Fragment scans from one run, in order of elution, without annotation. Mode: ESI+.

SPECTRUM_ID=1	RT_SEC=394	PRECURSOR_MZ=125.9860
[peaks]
124.087 : 100; 84.960 : 22; 81.071 : 4; 86.062 : 3; 54.913 : 3

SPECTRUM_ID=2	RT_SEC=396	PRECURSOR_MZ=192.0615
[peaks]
128.019 : 100; 146.030 : 23; 129.022 : 16; 100.025 : 16; 130.019 : 12; 110.010 : 12; 151.036 : 8; 86.994 : 7; 105.005 : 6; 82.014 : 6;
118.035 : 5; 147.033 : 4; 59.050 : 3; 148.029 : 3; 166.982 : 3; 101.027 : 2; 68.984 : 2

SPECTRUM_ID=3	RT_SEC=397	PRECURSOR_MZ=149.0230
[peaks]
123.964 : 100; 128.019 : 29; 64.928 : 22; 100.026 : 11; 89.060 : 10; 146.980 : 8; 146.030 : 7; 124.969 : 6; 105.955 : 6; 118.035 : 5;
105.005 : 5; 82.015 : 4; 149.025 : 4; 86.994 : 4

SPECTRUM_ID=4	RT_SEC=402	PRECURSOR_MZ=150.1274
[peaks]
128.019 : 100; 150.128 : 84; 100.025 : 43; 89.060 : 41; 146.030 : 29; 105.005 : 27; 118.035 : 18; 82.015 : 15; 86.993 : 15; 110.009 : 14;
134.060 : 12; 129.022 : 11; 68.984 : 10; 123.015 : 7; 148.113 : 3; 101.026 : 3; 124.970 : 2

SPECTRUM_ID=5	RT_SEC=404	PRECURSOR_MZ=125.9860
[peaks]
124.087 : 100; 84.961 : 14; 124.078 : 13; 81.071 : 5; 58.066 : 3; 83.061 : 3; 92.117 : 3; 67.898 : 3; 52.005 : 3; 86.061 : 2;
59.942 : 2

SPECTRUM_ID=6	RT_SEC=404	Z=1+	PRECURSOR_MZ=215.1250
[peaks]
215.125 : 100; 84.960 : 41; 92.951 : 30; 88.077 : 21; 155.072 : 9; 173.083 : 9; 102.971 : 7; 213.147 : 7; 109.904 : 6; 143.998 : 6

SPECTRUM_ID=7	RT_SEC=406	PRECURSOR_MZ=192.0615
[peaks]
128.019 : 100; 146.030 : 25; 100.025 : 16; 129.020 : 13; 130.017 : 13; 110.009 : 12; 151.035 : 8; 86.994 : 8; 105.004 : 7; 82.014 : 6;
118.035 : 4; 59.050 : 4; 147.033 : 4; 148.029 : 3; 166.982 : 3; 68.984 : 3

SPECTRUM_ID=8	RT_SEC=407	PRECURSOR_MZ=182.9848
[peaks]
84.960 : 100; 113.964 : 58; 143.997 : 23; 131.974 : 22; 98.985 : 19; 102.971 : 18; 159.969 : 17; 141.959 : 15; 125.988 : 11; 90.949 : 8;
72.939 : 7; 155.049 : 7; 127.017 : 7; 120.982 : 4; 123.082 : 4; 121.103 : 3; 97.970 : 3; 56.966 : 2

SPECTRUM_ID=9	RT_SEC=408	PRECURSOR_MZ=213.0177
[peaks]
88.953 : 100; 84.960 : 71; 143.997 : 31; 147.992 : 23; 106.965 : 19; 88.077 : 16; 129.980 : 12; 102.972 : 11; 125.988 : 11; 124.975 : 4;
195.124 : 4; 135.118 : 3; 109.066 : 3; 137.098 : 3; 110.105 : 3; 92.118 : 3; 81.071 : 3; 79.941 : 2

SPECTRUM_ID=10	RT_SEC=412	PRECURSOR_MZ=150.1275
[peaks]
128.019 : 100; 150.128 : 97; 100.025 : 46; 89.060 : 40; 146.030 : 28; 105.004 : 21; 118.035 : 18; 86.993 : 16; 129.022 : 13; 110.010 : 12;
82.014 : 11; 134.062 : 11; 123.016 : 6; 68.984 : 5; 73.066 : 3; 148.114 : 2; 123.041 : 2; 92.117 : 2

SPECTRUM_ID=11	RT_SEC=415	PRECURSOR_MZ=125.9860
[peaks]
124.087 : 100; 84.961 : 14; 109.077 : 4; 83.062 : 3; 53.051 : 2

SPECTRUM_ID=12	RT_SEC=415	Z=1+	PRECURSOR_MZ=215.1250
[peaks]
215.125 : 100; 84.960 : 37; 92.951 : 23; 173.083 : 20; 88.077 : 11; 155.071 : 10; 111.045 : 10; 94.113 : 5; 75.916 : 5; 132.903 : 5;
95.050 : 5; 101.135 : 5; 111.037 : 4; 109.086 : 4; 150.039 : 4; 62.014 : 4

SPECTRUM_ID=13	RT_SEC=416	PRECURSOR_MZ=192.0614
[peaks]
128.019 : 100; 146.030 : 24; 100.025 : 15; 129.022 : 15; 130.018 : 12; 110.010 : 11; 151.036 : 9; 86.994 : 7; 105.004 : 7; 82.014 : 5;
118.035 : 5; 147.031 : 3; 59.050 : 3; 68.984 : 3; 148.029 : 3; 101.027 : 2; 166.984 : 2

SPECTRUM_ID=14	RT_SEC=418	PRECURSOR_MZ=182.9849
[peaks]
84.960 : 100; 113.964 : 56; 131.974 : 25; 143.997 : 24; 98.985 : 23; 102.971 : 20; 159.969 : 15; 125.988 : 12; 141.960 : 9; 127.017 : 9;
72.939 : 8; 120.982 : 8; 56.966 : 4; 90.949 : 4; 123.082 : 4; 155.048 : 2; 92.118 : 2; 60.959 : 2

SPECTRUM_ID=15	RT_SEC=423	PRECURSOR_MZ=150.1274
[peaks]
128.019 : 100; 150.128 : 93; 100.025 : 41; 89.060 : 36; 146.030 : 26; 105.004 : 22; 118.035 : 16; 86.994 : 13; 110.010 : 12; 82.015 : 10;
129.021 : 9; 134.062 : 8; 68.984 : 5; 148.114 : 4; 123.015 : 3; 135.106 : 2; 101.026 : 2

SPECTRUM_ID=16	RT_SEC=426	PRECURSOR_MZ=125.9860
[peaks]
124.087 : 100; 84.961 : 16; 124.078 : 14; 83.062 : 5; 58.066 : 4; 81.071 : 3

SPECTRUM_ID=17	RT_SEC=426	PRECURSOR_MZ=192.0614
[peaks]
128.019 : 100; 146.030 : 22; 129.022 : 17; 100.025 : 16; 110.010 : 16; 130.019 : 14; 151.036 : 9; 86.994 : 8; 105.004 : 8; 82.015 : 6;
118.035 : 5; 147.031 : 4; 59.050 : 4; 68.984 : 3; 148.029 : 3; 166.981 : 3; 101.027 : 2

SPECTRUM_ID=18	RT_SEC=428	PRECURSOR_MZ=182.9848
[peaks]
84.960 : 100; 113.964 : 58; 98.985 : 23; 143.997 : 22; 131.974 : 21; 102.972 : 18; 159.969 : 15; 141.959 : 14; 125.988 : 13; 120.982 : 10;
127.017 : 9; 72.938 : 4; 123.082 : 3; 113.109 : 3; 90.949 : 3; 125.980 : 2; 121.103 : 2; 92.117 : 2

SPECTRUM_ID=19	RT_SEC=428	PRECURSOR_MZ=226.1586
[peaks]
226.159 : 100; 90.977 : 71; 84.960 : 29; 113.964 : 17; 162.009 : 12; 141.960 : 5; 159.971 : 5; 117.981 : 3; 143.998 : 3; 100.114 : 3;
158.966 : 3; 102.971 : 2; 52.076 : 2

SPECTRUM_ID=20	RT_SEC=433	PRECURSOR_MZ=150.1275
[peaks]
128.019 : 100; 150.128 : 99; 89.060 : 39; 100.025 : 39; 146.030 : 26; 105.004 : 26; 118.035 : 18; 86.994 : 15; 82.015 : 10; 110.009 : 9;
134.062 : 8; 129.022 : 8; 68.983 : 6; 123.015 : 5; 148.113 : 4; 135.106 : 3; 123.965 : 2; 82.011 : 2

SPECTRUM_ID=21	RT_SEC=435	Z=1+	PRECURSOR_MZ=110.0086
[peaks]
108.082 : 100; 70.066 : 85; 69.046 : 33; 93.071 : 23

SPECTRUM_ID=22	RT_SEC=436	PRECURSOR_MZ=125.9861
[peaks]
124.087 : 100; 84.961 : 18; 124.078 : 13; 81.071 : 4; 58.066 : 4; 109.077 : 3; 77.904 : 3; 58.021 : 3; 50.964 : 2

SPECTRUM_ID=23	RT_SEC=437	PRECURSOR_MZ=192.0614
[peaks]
128.019 : 100; 146.030 : 23; 100.025 : 17; 129.022 : 16; 110.009 : 13; 130.018 : 12; 151.035 : 8; 105.004 : 8; 86.994 : 7; 82.014 : 6;
118.035 : 6; 59.050 : 4; 147.033 : 3; 148.029 : 3; 68.984 : 3; 166.981 : 3; 101.026 : 2

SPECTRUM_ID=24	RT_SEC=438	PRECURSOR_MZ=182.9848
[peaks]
84.960 : 100; 113.964 : 57; 131.974 : 26; 143.997 : 25; 159.969 : 23; 102.971 : 18; 98.985 : 15; 141.959 : 13; 127.017 : 9; 125.988 : 9;
120.982 : 4; 123.082 : 4; 162.009 : 4; 72.938 : 4; 139.124 : 4; 95.087 : 3; 100.113 : 2; 154.991 : 2

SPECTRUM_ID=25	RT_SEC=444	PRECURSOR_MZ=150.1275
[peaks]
150.128 : 100; 128.019 : 94; 89.060 : 39; 100.025 : 37; 146.030 : 24; 105.004 : 19; 118.035 : 16; 86.993 : 12; 82.015 : 10; 134.060 : 9;
110.009 : 9; 129.021 : 8; 123.015 : 5; 68.983 : 3; 101.026 : 2; 126.977 : 2

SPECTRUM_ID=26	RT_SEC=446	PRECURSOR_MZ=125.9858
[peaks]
124.087 : 100; 84.960 : 20; 81.071 : 6; 58.066 : 4; 124.040 : 3

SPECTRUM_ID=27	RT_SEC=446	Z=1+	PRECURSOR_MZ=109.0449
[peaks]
109.045 : 100; 69.046 : 4

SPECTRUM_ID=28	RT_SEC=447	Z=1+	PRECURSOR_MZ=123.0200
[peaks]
88.024 : 100; 79.019 : 69; 92.117 : 26; 70.014 : 18; 56.966 : 18; 83.065 : 12

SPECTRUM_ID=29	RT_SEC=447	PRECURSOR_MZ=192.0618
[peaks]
128.019 : 100; 146.030 : 22; 129.022 : 16; 100.025 : 16; 110.010 : 12; 130.019 : 12; 151.036 : 8; 86.994 : 8; 105.004 : 7; 82.014 : 6;
118.035 : 5; 68.983 : 3; 147.033 : 3; 148.029 : 3; 59.050 : 2

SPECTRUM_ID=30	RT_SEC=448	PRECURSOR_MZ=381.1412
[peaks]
276.176 : 100; 277.179 : 17; 358.124 : 12; 360.122 : 5; 276.148 : 5; 381.140 : 5; 123.026 : 4; 276.134 : 3; 359.127 : 3; 206.098 : 2;
248.181 : 2

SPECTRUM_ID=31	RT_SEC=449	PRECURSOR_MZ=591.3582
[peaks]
278.191 : 100; 109.045 : 19; 279.195 : 16; 278.148 : 5; 278.164 : 5; 154.161 : 4; 207.121 : 4

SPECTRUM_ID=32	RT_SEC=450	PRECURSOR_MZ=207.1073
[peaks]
84.960 : 100; 143.997 : 30; 102.971 : 18; 125.986 : 17; 120.981 : 5; 162.007 : 4; 167.013 : 2

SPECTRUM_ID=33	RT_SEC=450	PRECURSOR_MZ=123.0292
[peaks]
79.019 : 100; 88.025 : 97; 123.025 : 42

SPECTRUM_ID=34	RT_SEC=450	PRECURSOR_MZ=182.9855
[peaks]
84.960 : 100; 113.964 : 59; 131.974 : 23; 143.997 : 21; 102.971 : 20; 159.969 : 16; 125.987 : 11; 141.961 : 10; 98.986 : 8; 72.938 : 6;
90.949 : 4; 120.982 : 3; 159.958 : 3; 97.970 : 2; 165.093 : 2; 56.966 : 2

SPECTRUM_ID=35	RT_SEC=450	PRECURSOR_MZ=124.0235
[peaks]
122.097 : 100; 79.018 : 57; 88.025 : 53; 92.118 : 11; 83.030 : 10; 84.961 : 10

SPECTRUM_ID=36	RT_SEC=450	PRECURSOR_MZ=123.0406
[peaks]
79.019 : 100; 88.025 : 73; 56.966 : 15; 55.890 : 14; 56.981 : 13

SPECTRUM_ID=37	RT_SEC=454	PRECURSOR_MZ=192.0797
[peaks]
128.019 : 100; 192.081 : 42; 146.030 : 22; 129.020 : 15; 100.025 : 15; 110.009 : 12; 130.017 : 11; 151.035 : 9; 86.993 : 7; 105.004 : 6;
82.014 : 5; 118.035 : 5; 147.031 : 3; 68.983 : 3; 59.050 : 3; 148.027 : 3; 101.026 : 2

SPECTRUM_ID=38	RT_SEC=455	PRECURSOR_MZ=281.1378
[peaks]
237.102 : 100; 194.096 : 58; 238.105 : 15; 279.195 : 9; 192.081 : 8; 195.100 : 7; 237.079 : 5; 237.069 : 3; 109.045 : 3; 194.072 : 2

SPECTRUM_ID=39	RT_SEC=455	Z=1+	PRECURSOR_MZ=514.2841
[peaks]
278.191 : 100; 109.045 : 28; 279.195 : 21; 276.062 : 14; 277.057 : 13; 154.161 : 10; 275.063 : 9; 123.026 : 7; 278.164 : 6; 207.121 : 4;
70.066 : 3; 92.116 : 3

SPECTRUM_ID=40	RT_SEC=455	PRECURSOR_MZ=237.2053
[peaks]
194.097 : 100; 192.081 : 19; 195.100 : 17; 193.086 : 4

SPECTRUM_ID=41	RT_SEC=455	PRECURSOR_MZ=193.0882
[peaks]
128.019 : 100; 193.087 : 19; 110.010 : 19; 146.030 : 16; 130.018 : 15; 129.020 : 15; 100.026 : 12; 86.994 : 9; 82.015 : 4; 92.117 : 4;
68.983 : 3; 151.037 : 3; 112.007 : 3; 89.061 : 3; 191.075 : 2; 118.036 : 2; 165.071 : 2; 101.027 : 2

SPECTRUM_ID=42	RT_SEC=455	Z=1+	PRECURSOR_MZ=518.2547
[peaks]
237.102 : 100; 194.097 : 37; 238.106 : 16; 192.082 : 4; 195.102 : 3; 432.386 : 2

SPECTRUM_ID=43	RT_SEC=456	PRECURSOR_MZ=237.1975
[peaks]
194.096 : 100; 192.081 : 20; 195.100 : 18; 193.085 : 5; 220.076 : 3

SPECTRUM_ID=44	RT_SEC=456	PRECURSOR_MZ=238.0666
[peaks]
194.096 : 100; 192.081 : 18; 195.100 : 17; 193.085 : 4

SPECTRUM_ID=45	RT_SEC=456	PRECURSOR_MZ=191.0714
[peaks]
128.019 : 100; 146.030 : 20; 110.009 : 15; 100.025 : 14; 129.020 : 10; 151.035 : 8; 105.004 : 6; 86.993 : 6; 82.014 : 6; 118.035 : 4;
191.074 : 3; 68.983 : 3; 165.070 : 2; 147.030 : 2

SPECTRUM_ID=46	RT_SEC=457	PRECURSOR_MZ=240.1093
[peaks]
195.100 : 100; 238.105 : 65; 193.084 : 19; 196.103 : 18; 194.097 : 13; 192.081 : 2; 221.079 : 2

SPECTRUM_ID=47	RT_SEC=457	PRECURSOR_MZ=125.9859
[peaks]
124.087 : 100; 84.961 : 13; 81.071 : 4; 91.960 : 3; 124.041 : 2; 71.098 : 2

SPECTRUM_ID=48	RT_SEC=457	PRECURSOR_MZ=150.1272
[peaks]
150.128 : 100; 128.019 : 96; 100.025 : 39; 89.060 : 34; 146.030 : 25; 105.004 : 23; 118.035 : 19; 86.994 : 14; 110.009 : 11; 129.022 : 10;
82.014 : 8; 134.062 : 6; 148.114 : 5; 123.016 : 5; 68.983 : 5; 147.032 : 2

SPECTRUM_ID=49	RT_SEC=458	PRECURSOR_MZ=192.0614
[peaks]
128.019 : 100; 146.030 : 24; 129.020 : 17; 100.025 : 15; 130.017 : 12; 110.009 : 12; 151.036 : 9; 105.004 : 7; 86.993 : 6; 82.014 : 5;
147.033 : 4; 118.035 : 4; 59.050 : 3; 68.984 : 2; 148.029 : 2; 101.027 : 2

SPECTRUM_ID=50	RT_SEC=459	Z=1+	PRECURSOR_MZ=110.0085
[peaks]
108.082 : 100; 70.066 : 96; 69.046 : 35; 94.892 : 15

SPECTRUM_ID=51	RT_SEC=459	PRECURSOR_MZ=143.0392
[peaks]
121.966 : 100; 62.930 : 14; 88.024 : 10; 79.019 : 9; 103.957 : 7; 100.113 : 3; 59.061 : 3

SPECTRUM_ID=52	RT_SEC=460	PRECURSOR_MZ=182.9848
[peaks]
84.960 : 100; 113.964 : 51; 98.986 : 27; 143.997 : 24; 131.976 : 21; 102.971 : 19; 159.971 : 14; 125.988 : 11; 141.961 : 11; 127.017 : 10;
72.938 : 4; 120.982 : 4; 98.979 : 4; 123.082 : 3; 56.944 : 3; 90.949 : 3; 165.034 : 3; 125.062 : 2

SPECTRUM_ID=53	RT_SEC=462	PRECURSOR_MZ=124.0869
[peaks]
124.087 : 100; 122.097 : 78; 79.019 : 12; 88.025 : 10; 84.961 : 4; 56.966 : 3; 83.062 : 2; 106.067 : 2

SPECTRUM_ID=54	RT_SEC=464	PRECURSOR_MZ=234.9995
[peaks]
194.096 : 100; 192.081 : 18; 170.958 : 9; 152.949 : 8; 220.078 : 2

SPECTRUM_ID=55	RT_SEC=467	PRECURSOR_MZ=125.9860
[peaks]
124.087 : 100; 84.961 : 12; 83.062 : 3; 109.077 : 3; 81.071 : 3; 106.066 : 3; 58.066 : 2; 56.966 : 2

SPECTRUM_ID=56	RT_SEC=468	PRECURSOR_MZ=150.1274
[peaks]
150.128 : 100; 128.019 : 81; 89.060 : 34; 100.025 : 33; 146.030 : 20; 105.004 : 19; 118.035 : 15; 82.015 : 13; 86.993 : 11; 134.061 : 8;
110.010 : 8; 68.984 : 5; 129.022 : 5; 148.114 : 2; 135.105 : 2; 133.087 : 2; 59.050 : 2; 123.015 : 2

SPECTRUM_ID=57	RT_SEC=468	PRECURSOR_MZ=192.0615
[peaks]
128.019 : 100; 146.030 : 22; 129.022 : 18; 100.025 : 16; 130.019 : 12; 110.010 : 11; 151.036 : 9; 86.994 : 7; 105.004 : 7; 118.035 : 5;
82.014 : 5; 147.033 : 4; 59.050 : 3; 148.027 : 3; 166.981 : 2; 68.984 : 2; 111.011 : 2

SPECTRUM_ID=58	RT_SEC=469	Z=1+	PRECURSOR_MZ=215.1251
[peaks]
215.125 : 100; 84.960 : 43; 92.951 : 24; 173.083 : 23; 155.072 : 12; 181.125 : 9; 88.077 : 9; 88.954 : 7; 52.958 : 4

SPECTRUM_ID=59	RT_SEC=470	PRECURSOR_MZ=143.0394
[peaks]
121.966 : 100; 79.019 : 15; 62.930 : 15; 88.024 : 13; 103.957 : 8; 59.061 : 2; 100.112 : 2; 70.014 : 2; 131.962 : 2; 120.024 : 2

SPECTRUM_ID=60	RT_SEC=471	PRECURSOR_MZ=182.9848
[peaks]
84.960 : 100; 113.964 : 46; 131.974 : 23; 98.985 : 23; 143.997 : 22; 102.971 : 18; 159.972 : 12; 125.988 : 11; 127.017 : 11; 141.960 : 9;
120.982 : 5; 139.124 : 4; 56.966 : 4; 72.938 : 4; 90.949 : 3; 95.087 : 3; 72.082 : 3; 165.093 : 3

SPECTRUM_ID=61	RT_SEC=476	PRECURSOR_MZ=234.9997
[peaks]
194.096 : 100; 170.958 : 34; 192.081 : 17; 152.949 : 13; 217.110 : 4; 101.061 : 3; 62.928 : 2; 79.989 : 2; 75.062 : 2

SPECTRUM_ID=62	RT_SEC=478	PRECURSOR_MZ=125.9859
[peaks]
124.087 : 100; 84.961 : 14; 124.078 : 14; 81.071 : 4; 58.066 : 3

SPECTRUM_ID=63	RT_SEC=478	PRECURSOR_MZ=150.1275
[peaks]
150.128 : 100; 128.019 : 81; 89.060 : 34; 100.025 : 31; 146.030 : 21; 105.004 : 19; 118.035 : 16; 86.993 : 12; 110.009 : 11; 129.022 : 9;
82.015 : 9; 134.060 : 9; 101.027 : 5; 68.983 : 3; 148.113 : 3; 123.015 : 2; 135.106 : 2

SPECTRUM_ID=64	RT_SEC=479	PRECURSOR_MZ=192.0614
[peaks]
128.019 : 100; 146.030 : 22; 129.022 : 16; 100.025 : 16; 110.010 : 13; 130.018 : 10; 151.035 : 9; 105.005 : 7; 86.994 : 7; 82.015 : 6;
118.035 : 5; 59.050 : 4; 147.033 : 4; 68.983 : 3; 148.029 : 3

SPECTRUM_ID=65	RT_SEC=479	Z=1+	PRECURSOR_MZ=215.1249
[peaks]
215.126 : 100; 84.960 : 58; 92.951 : 33; 155.072 : 12; 111.045 : 11; 88.077 : 11; 173.082 : 11; 181.124 : 7; 143.999 : 7; 132.905 : 7;
136.878 : 6; 72.895 : 5

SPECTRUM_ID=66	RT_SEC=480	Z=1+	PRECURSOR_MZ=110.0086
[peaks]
108.082 : 100; 70.066 : 100; 69.046 : 28; 67.055 : 13

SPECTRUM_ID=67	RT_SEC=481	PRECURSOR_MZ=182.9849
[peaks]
84.960 : 100; 113.964 : 52; 98.985 : 29; 102.971 : 21; 143.997 : 19; 159.969 : 17; 131.975 : 16; 127.017 : 13; 125.988 : 10; 120.982 : 5;
113.109 : 4; 72.082 : 3; 139.124 : 3; 56.944 : 3; 72.939 : 3; 123.082 : 3; 95.087 : 3; 141.961 : 3

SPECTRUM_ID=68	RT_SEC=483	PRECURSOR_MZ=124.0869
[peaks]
124.087 : 100; 122.097 : 79; 88.024 : 23; 79.019 : 15; 56.966 : 8; 83.062 : 5; 97.030 : 2; 84.961 : 2

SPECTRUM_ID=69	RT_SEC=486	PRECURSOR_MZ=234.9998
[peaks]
194.097 : 100; 170.960 : 35; 152.949 : 26; 192.081 : 24; 101.061 : 6; 217.109 : 4; 193.135 : 4; 135.088 : 3; 122.113 : 3

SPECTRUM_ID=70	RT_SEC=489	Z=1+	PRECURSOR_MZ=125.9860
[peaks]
124.087 : 100; 84.961 : 14; 124.078 : 14; 83.061 : 4; 109.078 : 3; 69.937 : 3; 58.066 : 3

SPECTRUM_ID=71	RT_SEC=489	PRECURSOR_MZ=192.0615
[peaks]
128.019 : 100; 146.030 : 22; 129.022 : 15; 100.025 : 14; 110.009 : 13; 130.017 : 11; 151.036 : 9; 105.004 : 7; 86.994 : 7; 118.035 : 6;
82.014 : 5; 59.050 : 4; 68.984 : 4; 147.033 : 3; 166.982 : 2; 111.011 : 2

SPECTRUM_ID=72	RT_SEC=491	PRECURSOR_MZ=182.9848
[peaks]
84.961 : 100; 113.964 : 42; 98.985 : 24; 143.997 : 21; 102.972 : 20; 131.975 : 20; 159.971 : 13; 125.988 : 12; 127.017 : 10; 72.938 : 7;
72.082 : 5; 113.109 : 5; 141.960 : 4; 139.125 : 3; 162.008 : 3; 155.047 : 3; 60.959 : 3; 120.982 : 3

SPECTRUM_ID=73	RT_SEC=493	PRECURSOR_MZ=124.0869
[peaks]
124.087 : 100; 122.097 : 78; 88.024 : 16; 79.019 : 13; 56.966 : 8; 83.062 : 3; 70.014 : 3

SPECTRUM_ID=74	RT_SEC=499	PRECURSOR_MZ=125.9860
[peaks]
124.087 : 100; 84.961 : 18; 83.061 : 5; 109.077 : 4; 58.066 : 4; 66.045 : 3; 62.082 : 3; 84.045 : 3

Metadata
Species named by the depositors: Law enforcement seizures, Powder
Sample: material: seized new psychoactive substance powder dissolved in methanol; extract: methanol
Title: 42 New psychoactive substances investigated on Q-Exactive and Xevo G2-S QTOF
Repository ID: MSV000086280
